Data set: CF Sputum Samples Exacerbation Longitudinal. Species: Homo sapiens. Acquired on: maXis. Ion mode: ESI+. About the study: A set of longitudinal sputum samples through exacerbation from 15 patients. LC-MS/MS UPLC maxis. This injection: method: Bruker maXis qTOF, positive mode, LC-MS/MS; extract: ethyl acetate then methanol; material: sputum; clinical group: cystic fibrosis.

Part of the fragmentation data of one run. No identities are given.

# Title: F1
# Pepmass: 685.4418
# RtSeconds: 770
148.1243 | 21
226.9563 | 49
231.0666 | 21
265.9641 | 34
289.1046 | 25
359.8556 | 21
383.1531 | 35
422.8530 | 23
617.5193 | 23
619.5357 | 25
682.4454 | 28
682.9789 | 27
683.4125 | 36
685.4409 | 100

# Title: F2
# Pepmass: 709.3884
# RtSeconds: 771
158.9654 | 64
226.9538 | 96
233.1162 | 41
272.9880 | 39
298.9358 | 53
298.9908 | 39
362.9480 | 41
420.9113 | 41
430.9186 | 67
530.8715 | 45
643.5362 | 52
645.5448 | 39
706.6742 | 51
709.3977 | 100

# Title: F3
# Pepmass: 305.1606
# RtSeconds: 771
92.0591 | 47
107.0693 | 42
211.1697 | 33
212.2411 | 71
213.2455 | 54
237.1291 | 33
275.1626 | 39
288.1680 | 48
299.1491 | 33
303.3217 | 29
305.1621 | 100

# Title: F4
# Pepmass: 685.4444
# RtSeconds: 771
90.9776 | 33
158.9668 | 45
226.9569 | 87
242.9194 | 35
281.0035 | 28
345.2344 | 28
346.0002 | 28
347.0190 | 29
375.2155 | 28
472.9208 | 29
617.5256 | 66
682.4442 | 55
683.4365 | 65
685.4437 | 100

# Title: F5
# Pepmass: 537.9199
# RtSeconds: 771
129.9887 | 55
197.9795 | 21
200.9567 | 100
214.2639 | 22
221.9762 | 17
226.9516 | 20
232.9278 | 17
243.9441 | 22
265.9620 | 25
282.3217 | 20
307.1883 | 22
330.8983 | 22
536.2778 | 17
536.3574 | 18

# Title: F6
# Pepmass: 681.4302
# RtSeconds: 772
135.0024 | 40
189.1648 | 25
200.9550 | 30
216.9274 | 24
226.9548 | 58
292.2261 | 28
381.1388 | 40
381.1758 | 26
434.9123 | 28
480.8872 | 22
488.8762 | 23
544.8796 | 23
570.8868 | 24
681.4312 | 100

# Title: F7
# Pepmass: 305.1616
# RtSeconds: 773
91.0536 | 100
148.9344 | 16
198.1262 | 61
212.1483 | 49
212.2411 | 73
213.2397 | 43
234.1169 | 62
241.1051 | 35
247.1438 | 34
260.1315 | 48
287.1553 | 42
289.1485 | 62
290.1647 | 28

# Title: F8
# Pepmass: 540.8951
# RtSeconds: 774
129.9891 | 11
134.0284 | 11
135.0036 | 37
158.9667 | 11
197.9764 | 15
200.9543 | 100
216.9289 | 11
226.9556 | 16
239.9724 | 10
240.2715 | 11
265.9662 | 12
270.9753 | 18
308.9523 | 12
319.0167 | 12

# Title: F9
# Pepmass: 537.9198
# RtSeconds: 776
129.9903 | 13
158.9715 | 26
197.9687 | 11
200.9531 | 100
226.9537 | 20
254.2893 | 28
255.2913 | 16
257.2794 | 16
265.9671 | 30
284.3026 | 16
306.2159 | 11
313.8832 | 12
483.5424 | 13
492.5707 | 15

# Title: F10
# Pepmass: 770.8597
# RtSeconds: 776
158.9660 | 22
184.0742 | 9
216.9201 | 7
226.9544 | 100
294.9453 | 13
362.9314 | 58
363.9375 | 9
389.3031 | 6
395.2644 | 6
430.9198 | 44
498.9012 | 10
566.9136 | 8
709.5257 | 7
727.5062 | 6

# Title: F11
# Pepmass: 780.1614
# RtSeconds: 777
122.0995 | 43
162.9986 | 47
200.9552 | 42
226.9544 | 100
270.9870 | 48
295.0157 | 47
401.9413 | 50
403.9491 | 50
439.1476 | 44
440.0239 | 44
504.2290 | 46
643.5255 | 48
647.8922 | 52
780.1586 | 70

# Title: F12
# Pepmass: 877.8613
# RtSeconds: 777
150.1269 | 34
159.9713 | 47
226.9544 | 100
270.9859 | 42
362.9354 | 52
404.9141 | 46
430.9175 | 42
469.9289 | 56
472.9101 | 29
498.9016 | 33
522.9046 | 27
537.9318 | 47
540.8955 | 73
608.8837 | 34

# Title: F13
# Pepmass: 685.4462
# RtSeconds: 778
135.0140 | 21
158.9635 | 22
171.0433 | 23
226.9556 | 46
265.9688 | 61
280.9992 | 25
337.1800 | 23
362.9281 | 45
396.8883 | 27
401.9436 | 26
424.8935 | 22
682.4745 | 22
683.4419 | 25
685.4429 | 100

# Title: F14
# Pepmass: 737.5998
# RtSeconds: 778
158.9624 | 13
226.9539 | 100
265.9554 | 11
271.9827 | 10
294.9337 | 15
327.9111 | 10
362.9299 | 23
430.9219 | 23
469.9319 | 17
498.9127 | 11
625.8893 | 10
634.8885 | 12
734.8195 | 11
737.5947 | 53

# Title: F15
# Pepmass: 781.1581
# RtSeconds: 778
164.0166 | 28
226.9536 | 46
240.1697 | 31
242.9350 | 30
270.9879 | 41
294.9371 | 31
362.9423 | 27
420.8693 | 27
469.9392 | 29
500.9095 | 31
515.8946 | 46
643.5480 | 30
779.1514 | 100
781.1550 | 46

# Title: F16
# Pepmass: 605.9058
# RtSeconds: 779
129.9883 | 20
131.9970 | 24
135.0047 | 18
158.9666 | 25
197.9758 | 31
200.9563 | 100
202.9964 | 18
226.9555 | 68
265.9628 | 28
282.3211 | 29
336.9295 | 32
362.9277 | 18
454.4979 | 24
535.3380 | 18

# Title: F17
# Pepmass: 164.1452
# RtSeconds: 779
106.0657 | 11
106.9437 | 11
107.0713 | 10
117.0788 | 12
120.0819 | 25
123.0999 | 10
134.0979 | 100
135.1057 | 78
136.0786 | 11
136.1090 | 18
148.1134 | 52
149.1246 | 28
150.1245 | 10
164.1434 | 54

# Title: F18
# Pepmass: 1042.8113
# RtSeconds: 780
129.9903 | 21
200.9515 | 23
226.9554 | 100
270.9793 | 22
362.9326 | 46
430.9229 | 54
498.9112 | 28
566.8953 | 86
568.9141 | 22
634.8761 | 65
702.8726 | 77
770.8627 | 32
861.8181 | 27
909.4736 | 21

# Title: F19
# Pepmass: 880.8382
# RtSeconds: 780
217.1048 | 44
226.9544 | 100
227.9611 | 26
362.9187 | 33
406.9627 | 28
407.9429 | 28
430.9221 | 35
472.9180 | 48
605.9089 | 28
608.8875 | 32
634.8838 | 27
648.8145 | 26
744.8564 | 39
746.9033 | 52

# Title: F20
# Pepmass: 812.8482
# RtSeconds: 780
136.1170 | 13
150.1304 | 100
200.9599 | 13
226.9534 | 37
365.1376 | 13
404.9202 | 30
430.9271 | 17
469.9353 | 13
472.9167 | 22
474.9496 | 14
537.9196 | 26
540.9057 | 32
608.8920 | 15
609.9057 | 14

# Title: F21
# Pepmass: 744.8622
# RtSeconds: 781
197.9805 | 24
226.9569 | 100
336.9315 | 28
336.9790 | 25
362.9272 | 41
401.9462 | 34
404.9193 | 67
430.9249 | 37
472.9061 | 84
472.9468 | 28
540.8904 | 43
572.8381 | 41
608.8904 | 31
676.8658 | 25

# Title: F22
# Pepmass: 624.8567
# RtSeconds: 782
129.9858 | 25
133.9915 | 29
158.9688 | 79
162.9401 | 30
198.9955 | 25
200.9540 | 46
216.9279 | 92
218.9223 | 43
226.9556 | 100
255.2913 | 26
313.1327 | 33
362.9334 | 34
420.8815 | 26
429.3438 | 23

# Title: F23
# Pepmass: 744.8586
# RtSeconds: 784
135.0047 | 15
158.9674 | 24
184.0758 | 25
200.9548 | 100
226.9531 | 75
265.9666 | 29
270.9829 | 29
294.9390 | 15
336.9322 | 86
362.9341 | 18
404.9187 | 35
411.1972 | 16
472.9000 | 25
605.5533 | 15

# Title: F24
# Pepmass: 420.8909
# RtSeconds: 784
101.0224 | 28
111.0408 | 36
140.9611 | 27
144.9994 | 39
149.0222 | 40
158.9687 | 100
205.0859 | 29
218.9385 | 34
230.9335 | 42
240.9214 | 40
241.9248 | 47
355.1594 | 36
401.3135 | 30
419.2796 | 50

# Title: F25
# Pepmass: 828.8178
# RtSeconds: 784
158.9660 | 38
226.9546 | 100
228.9538 | 46
270.9850 | 38
294.9507 | 41
404.9150 | 31
420.8941 | 32
422.8878 | 35
488.8803 | 57
490.8877 | 40
498.9149 | 35
556.8574 | 38
556.8962 | 32
624.8429 | 31

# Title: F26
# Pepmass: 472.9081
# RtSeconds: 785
116.0517 | 19
135.0053 | 82
158.9676 | 25
174.9567 | 21
200.9546 | 100
222.9587 | 22
227.9521 | 28
238.9438 | 21
269.8110 | 22
283.1327 | 20
312.8756 | 18
339.1672 | 20
343.2368 | 28
370.9103 | 21

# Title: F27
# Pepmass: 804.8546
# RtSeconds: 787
158.9668 | 18
226.9541 | 100
294.9462 | 23
362.9295 | 41
404.9168 | 10
430.9178 | 42
498.9130 | 15
502.8713 | 9
566.8934 | 29
606.5518 | 10
607.5684 | 10
634.8927 | 20
716.3145 | 12
770.8464 | 13

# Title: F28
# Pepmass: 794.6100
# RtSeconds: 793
146.9800 | 35
158.9652 | 62
184.0772 | 79
226.9535 | 100
254.8940 | 43
579.3152 | 37
605.5509 | 43
632.7491 | 32
683.5147 | 32
712.5535 | 31
723.5366 | 31
734.5182 | 46
792.5756 | 52
794.6030 | 72

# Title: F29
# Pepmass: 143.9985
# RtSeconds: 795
103.9583 | 85
104.9526 | 37
121.9678 | 100
131.9638 | 80
131.9902 | 17
135.1088 | 44
138.0019 | 32

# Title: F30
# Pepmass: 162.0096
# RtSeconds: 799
101.9508 | 32
102.9438 | 31
104.0087 | 37
116.9324 | 50
120.9564 | 36
126.9675 | 32
134.0955 | 62
134.1689 | 34
135.1066 | 100
138.0323 | 30
144.0806 | 31
146.0896 | 42
152.9615 | 35
156.9767 | 32
